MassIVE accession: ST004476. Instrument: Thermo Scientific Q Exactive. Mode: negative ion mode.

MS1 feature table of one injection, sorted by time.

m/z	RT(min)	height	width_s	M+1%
115.076	6.36	1.2e5	4	-
198.975	6.37	2.8e5	11	-
657.999	6.37	2.5e5	3	-
891.024	6.38	4.3e5	10	-
209.999	6.38	3.2e5	11	-
973.025	6.38	2.7e5	3	78
428.022	6.38	2.2e5	3	-
82.003	6.39	3.1e5	3	-
986.011	6.39	7.7e4	2	-
223.052	6.40	1.5e5	7	-
468.704	6.41	3.0e5	4	-
604.516	6.41	1.9e5	6	-
551.450	6.41	9.8e4	7	-
223.068	6.41	6.9e4	11	-
72.429	6.41	6.5e4	7	-
740.003	6.42	2.2e5	3	-
223.059	6.42	2.0e5	3	-
463.012	6.42	1.5e5	4	-
447.034	6.43	2.2e5	7	-
697.998	6.43	2.1e5	4	-
471.008	6.43	1.8e5	3	-
354.022	6.43	9.4e4	8	-
140.816	6.44	1.2e5	4	-
138.988	6.44	1.2e5	4	-
575.996	6.44	7.8e4	17	-
82.003	6.45	3.3e5	4	-
272.018	6.45	1.9e5	3	-
170.043	6.45	1.9e5	5	-
717.018	6.45	6.4e4	9	-
728.020	6.47	5.8e4	4	-
386.784	6.48	3.1e5	8	-
155.032	6.48	2.0e5	7	-
224.999	6.48	1.6e5	6	-
472.003	6.48	1.5e5	3	-
190.015	6.49	3.3e5	10	-
469.358	6.49	1.2e5	7	-
436.025	6.49	5.7e4	3	-
171.027	6.50	1.9e5	14	-
222.972	6.50	4.7e4	4	-
264.016	6.50	3.1e5	4	-
108.013	6.50	2.9e5	8	-
195.051	6.50	1.4e5	7	-
529.069	6.50	7.0e4	6	-
986.010	6.50	6.7e4	7	-
346.019	6.51	3.4e5	13	-
381.009	6.51	1.5e5	3	-
615.994	6.52	2.1e5	8	-
365.031	6.52	1.7e5	11	-
223.059	6.52	1.2e5	4	-
292.002	6.52	4.9e4	4	-
82.003	6.53	2.4e5	3	-
447.066	6.53	1.4e5	11	-
202.058	6.53	9.6e4	6	-
99.009	6.54	1.3e5	6	-
143.071	6.54	8.8e4	7	-
74.024	6.55	2.8e5	6	-
533.991	6.55	2.2e5	10	-
141.052	6.55	1.7e5	5	-
141.054	6.55	1.4e5	6	-
304.039	6.55	1.2e5	6	-
182.013	6.55	9.9e4	7	-
283.028	6.56	3.8e5	20	10
111.020	6.56	2.0e5	6	-
389.291	6.56	1.5e5	12	-
135.051	6.56	1.3e5	20	-
140.008	6.56	1.2e5	2	-
750.980	6.56	1.2e5	6	-
698.499	6.56	1.2e5	7	-
926.965	6.56	1.0e5	4	-
616.495	6.56	5.2e4	8	-
128.005	6.57	1.0e5	13	-
586.974	6.57	9.1e4	6	-
791.981	6.57	9.1e4	4	-
307.998	6.58	4.4e5	15	-
95.025	6.58	1.2e5	2	-
155.032	6.58	9.8e4	6	-
493.994	6.58	9.4e4	14	-
299.006	6.59	2.6e5	18	-
692.072	6.59	1.5e5	12	-
463.012	6.59	1.1e5	6	-
627.975	6.59	8.7e4	3	-
610.069	6.60	2.7e5	11	-
239.059	6.60	1.7e5	11	-
203.032	6.60	1.1e5	8	-
279.092	6.61	3.6e5	14	-
119.054	6.61	3.5e5	8	-
141.038	6.61	3.4e5	3	-
140.969	6.61	1.2e5	8	-
265.075	6.62	2.6e5	10	-
118.994	6.62	2.1e5	4	-
267.090	6.62	1.4e5	8	-
215.015	6.62	1.3e5	8	-
108.046	6.62	1.1e5	10	-
322.123	6.62	1.1e5	9	-
141.046	6.62	1.0e5	11	-
554.006	6.62	8.4e4	5	-
198.075	6.62	7.4e4	4	-
140.944	6.62	6.7e4	6	-
118.010	6.62	6.7e4	4	-
102.056	6.63	1.7e5	11	-
211.134	6.63	1.1e5	144	-
157.994	6.63	9.6e4	16	-
166.983	6.63	8.6e4	8	-
386.042	6.63	7.9e4	4	-
450.979	6.63	7.2e4	3	-
113.061	6.63	6.7e4	6	-
97.028	6.63	5.9e4	5	-
74.024	6.64	4.0e5	5	-
141.000	6.64	3.1e5	6	-
120.017	6.64	2.9e5	7	-
235.181	6.64	1.1e5	10	-
146.024	6.64	1.0e5	10	-
82.003	6.64	7.7e4	3	-
352.213	6.64	6.7e4	7	-
168.066	6.64	6.7e4	8	-
201.020	6.64	6.2e4	3	-
256.086	6.65	4.0e5	5	-
180.038	6.65	2.8e5	9	-
221.030	6.65	1.2e5	5	-
122.025	6.65	1.1e5	3	-
346.259	6.65	1.1e5	6	-
137.028	6.65	1.0e5	6	-
249.025	6.65	8.7e4	2	-
313.078	6.65	6.5e4	5	-
187.097	6.65	6.0e4	6	-
99.045	6.65	4.9e4	6	-
135.045	6.65	1.4e5	10	-
82.003	6.65	1.3e5	3	-
155.071	6.65	8.5e4	3	-
239.077	6.65	7.7e4	5	-
136.041	6.65	7.2e4	2	-
224.165	6.65	6.6e4	8	-
168.030	6.65	6.3e4	2	-
190.036	6.65	6.1e4	2	-
149.944	6.66	2.8e5	15	-
114.936	6.66	9.6e4	6	-
180.957	6.66	5.3e4	5	-
215.051	6.66	5.0e4	7	-
225.062	6.66	5.0e4	9	-
118.041	6.67	1.4e5	9	-
218.006	6.67	7.3e4	8	-
102.020	6.68	8.3e4	10	-
532.982	6.68	7.9e4	5	-
148.952	6.68	7.4e4	5	-
598.954	6.68	5.9e4	7	-
325.184	6.68	5.5e4	3	-
105.018	6.68	4.6e4	9	-
119.976	6.69	2.7e5	7	-
238.093	6.69	1.4e5	24	-
103.957	6.70	2.0e5	12	-
138.988	6.70	1.1e5	11	-
164.072	6.70	9.8e4	100	-
259.130	6.70	7.0e4	4	-
232.975	6.70	5.0e4	10	-
202.026	6.71	1.6e5	14	-
314.946	6.71	1.6e5	13	-
105.955	6.71	1.1e5	14	-
450.979	6.71	8.2e4	7	-
238.031	6.71	7.4e4	3	-
100.946	6.71	5.9e4	8	-
162.940	6.71	5.9e4	5	-
127.015	6.71	5.6e4	9	-
206.942	6.71	5.3e4	12	-
320.034	6.71	4.7e4	3	-
328.984	6.72	2.8e5	21	-
200.023	6.72	2.7e5	7	-
368.977	6.72	1.3e5	7	-
236.971	6.72	1.1e5	12	-
147.963	6.72	9.2e4	4	-
124.984	6.72	8.3e4	4	-
182.989	6.72	6.6e4	25	-
396.949	6.72	5.2e4	3	-
234.976	6.73	2.4e5	13	-
158.989	6.73	1.5e5	18	-
159.002	6.73	1.1e5	5	-
214.039	6.73	8.5e4	9	-
242.052	6.73	6.7e4	3	-
135.971	6.73	5.0e4	6	-
98.949	6.74	1.8e5	10	-
101.981	6.74	1.6e5	13	-
114.020	6.74	8.4e4	10	-
174.992	6.74	8.4e4	12	-
112.999	6.74	8.0e4	19	-
434.948	6.74	5.8e4	6	-
160.935	6.75	4.0e5	4	-
158.939	6.75	3.3e5	9	-
156.028	6.75	3.1e5	22	-
117.019	6.75	2.9e5	14	-
157.976	6.75	2.3e5	3	-
119.054	6.75	2.3e5	3	-
159.939	6.75	1.4e5	5	-
182.009	6.75	9.8e4	8	-
172.958	6.75	9.4e4	7	-
235.953	6.75	8.4e4	3	-
148.952	6.75	7.9e4	3	-
117.929	6.75	6.8e4	13	-
516.951	6.75	6.1e4	7	-
201.983	6.75	6.0e4	3	-
134.866	6.76	2.3e5	5	-
352.945	6.76	9.7e4	9	-
150.921	6.76	7.6e4	5	-
136.862	6.76	5.5e4	4	-
134.865	6.77	2.9e5	5	-
121.039	6.77	2.7e5	3	-
88.004	6.77	1.5e5	70	-
84.009	6.77	1.3e5	14	-
136.863	6.77	1.3e5	5	-
106.987	6.77	1.0e5	155	-
238.031	6.77	4.7e4	5	-
140.036	6.78	1.1e5	8	-
222.036	6.78	6.9e4	19	-
133.051	6.78	6.9e4	8	-
119.077	6.79	2.5e5	9	-
286.974	6.79	1.6e5	10	-
96.045	6.79	1.0e5	6	-
94.965	6.79	5.7e4	9	-
119.008	6.79	5.3e4	19	-
376.906	6.79	5.1e4	6	-
246.981	6.80	4.0e5	17	5
181.014	6.80	1.9e5	5	-
184.025	6.80	1.0e5	6	-
100.986	6.80	7.0e4	8	-
144.975	6.81	8.6e4	8	-
310.935	6.81	8.5e4	8	-
440.886	6.81	5.6e4	6	-
204.970	6.82	4.0e5	10	-
270.942	6.82	1.8e5	9	-
294.903	6.82	1.4e5	8	-
201.113	6.82	7.4e4	6	-
400.868	6.82	6.9e4	5	-
207.945	6.82	6.7e4	10	-
356.904	6.82	6.1e4	6	-
228.932	6.83	2.5e5	8	-
145.971	6.83	1.0e5	14	-
114.020	6.83	7.6e4	4	-
334.896	6.83	6.3e4	6	-
272.922	6.83	5.8e4	9	-
202.033	6.83	5.7e4	9	-
245.997	6.83	5.0e4	9	-
162.960	6.84	2.8e5	9	-
148.952	6.84	6.4e4	6	-
248.973	6.84	4.9e4	54	-
176.984	6.85	5.4e4	21	-
118.994	6.86	2.2e5	6	-
188.939	6.86	1.5e5	9	-
119.054	6.88	2.2e5	14	-
194.906	6.89	8.6e4	11	-
164.039	6.90	4.5e5	15	-
126.905	6.90	3.9e5	76	-
105.019	6.90	8.5e4	12	-
376.066	6.93	1.6e5	8	13
355.011	6.93	5.7e4	11	-
313.001	6.93	4.8e4	14	-
273.008	6.94	2.1e5	14	-
106.041	6.94	7.1e4	6	-
161.045	6.95	2.2e5	12	-
171.066	6.95	1.0e5	24	-
137.024	6.96	1.7e5	125	-
265.083	6.97	2.3e5	8	13
118.994	6.97	2.0e5	10	-
286.102	6.97	8.9e4	12	-
249.047	6.99	3.9e5	17	9
309.068	6.99	1.7e5	22	-
289.039	6.99	1.1e5	12	-
229.044	6.99	7.7e4	29	-
143.035	7.00	5.9e4	63	-
331.050	7.00	5.6e4	18	-
141.071	7.01	4.2e5	9	-
207.036	7.01	9.4e4	21	-
348.087	7.02	1.3e5	14	-
357.077	7.02	1.2e5	21	-
75.028	7.02	6.5e4	18	-
147.030	7.02	6.3e4	21	-
129.019	7.04	2.8e5	26	-
141.071	7.05	4.0e5	8	-
159.030	7.05	2.2e5	9	-
173.082	7.05	7.7e4	39	-
417.098	7.05	4.8e4	13	-
335.095	7.06	3.0e5	21	-
87.009	7.06	2.7e5	32	-
187.097	7.06	1.4e5	23	-
135.045	7.06	1.2e5	17	-
149.045	7.06	4.6e4	33	-
119.077	7.07	2.3e5	9	-
395.116	7.07	1.1e5	18	-
105.019	7.09	6.3e4	8	-
140.963	7.10	4.2e5	13	-
165.040	7.10	1.6e5	22	-
231.043	7.10	1.0e5	22	-
649.215	7.10	9.0e4	15	27
503.146	7.10	8.6e4	18	-
148.952	7.10	6.5e4	16	-
145.117	7.11	4.3e5	3	6
145.005	7.11	3.5e5	7	-
228.068	7.11	1.2e5	23	-
191.020	7.11	8.9e4	34	-
280.028	7.11	6.0e4	21	-
189.088	7.11	5.0e4	15	-
171.958	7.11	4.7e4	27	-
481.164	7.13	3.3e5	15	17
101.072	7.13	2.2e5	10	-
398.090	7.13	1.4e5	18	-
197.055	7.13	7.3e4	12	-
136.863	7.13	6.0e4	22	-
566.141	7.13	5.4e4	17	-
125.036	7.14	1.8e5	18	-
135.030	7.14	7.2e4	29	-
362.103	7.14	6.7e4	7	-
146.059	7.15	4.2e5	20	-
135.045	7.15	9.8e4	5	-
159.066	7.16	1.6e5	47	-
145.117	7.17	4.0e5	5	-
196.054	7.17	3.4e5	12	-
107.025	7.17	6.2e4	19	-
250.104	7.19	7.5e4	13	-
329.087	7.19	4.6e4	16	-
145.051	7.20	2.1e5	51	-
292.134	7.20	6.2e4	12	-
263.009	7.20	5.6e4	8	-
243.039	7.20	5.2e4	21	-
105.019	7.22	5.1e4	9	-
118.993	7.23	2.4e5	8	-
130.051	7.24	6.7e4	62	-
203.020	7.24	5.8e4	20	-
145.006	7.25	2.9e5	5	-
72.009	7.25	2.2e5	48	-
166.016	7.25	8.4e4	70	-
97.041	7.25	8.1e4	21	-
143.046	7.25	7.5e4	25	-
148.952	7.25	6.0e4	9	-
126.020	7.25	4.8e4	10	-
115.921	7.25	4.8e4	17	-
105.032	7.25	4.6e4	16	-
104.001	7.26	8.7e4	8	-
440.137	7.26	5.9e4	11	-
152.986	7.27	6.2e4	6	-
251.071	7.28	2.2e5	9	-
157.062	7.29	6.4e4	30	-
160.935	7.29	5.7e4	86	-
272.086	7.30	3.7e5	16	10
140.964	7.30	2.4e5	6	-
252.021	7.30	8.4e4	21	-
186.038	7.31	4.2e5	26	7
135.045	7.32	1.2e5	10	-
231.060	7.32	1.0e5	18	-
294.068	7.32	9.6e4	16	-
166.036	7.32	6.3e4	17	-
182.989	7.32	5.3e4	16	-
113.036	7.33	5.0e4	28	-
131.046	7.34	1.0e5	20	-
106.040	7.36	7.2e4	18	-
106.025	7.37	6.7e4	32	-
144.028	7.39	5.4e4	26	-
268.041	7.39	5.2e4	21	-
182.009	7.40	2.4e5	8	8
94.030	7.40	2.2e5	15	-
200.023	7.41	7.6e4	54	-
208.020	7.45	1.0e5	21	-
148.952	7.45	6.6e4	100	-
188.018	7.45	4.9e4	26	-
250.145	7.46	1.3e5	380	-
135.045	7.47	1.0e5	7	-
231.981	7.49	6.5e4	22	-
165.021	7.52	7.6e4	82	-
308.099	7.53	5.6e4	16	-
105.019	7.55	4.7e4	7	-
106.041	7.56	9.4e4	10	-
71.013	7.57	3.7e5	23	-
161.045	7.57	3.6e5	12	7
187.061	7.57	5.4e4	104	-
99.045	7.58	4.9e4	32	-
86.025	7.62	1.0e5	36	-
348.087	7.63	1.4e5	9	14
118.993	7.64	2.2e5	8	-
140.964	7.64	2.1e5	4	-
135.045	7.64	1.0e5	7	-
398.119	7.65	5.6e4	14	-
119.077	7.66	2.2e5	7	-
141.071	7.66	2.1e5	7	-
241.156	7.67	2.3e5	132	-
318.096	7.67	8.9e4	14	-
171.006	7.67	7.0e4	15	-
181.135	7.68	3.0e5	356	-
319.091	7.68	9.7e4	15	-
140.963	7.69	2.0e5	3	-
105.954	7.69	5.8e4	51	-
278.073	7.69	4.6e4	16	-
259.066	7.71	6.5e4	19	-
175.092	7.71	6.2e4	19	-
237.084	7.72	8.9e4	20	-
212.093	7.72	5.8e4	11	-
105.954	7.74	6.8e4	29	-
183.984	7.74	4.5e4	37	-
141.071	7.75	1.9e5	4	-
196.070	7.75	5.4e4	21	-
256.091	7.76	1.0e5	18	-
172.958	7.76	8.9e4	40	-
119.077	7.77	2.0e5	5	-
188.939	7.77	9.1e4	36	-
228.932	7.77	8.1e4	32	-
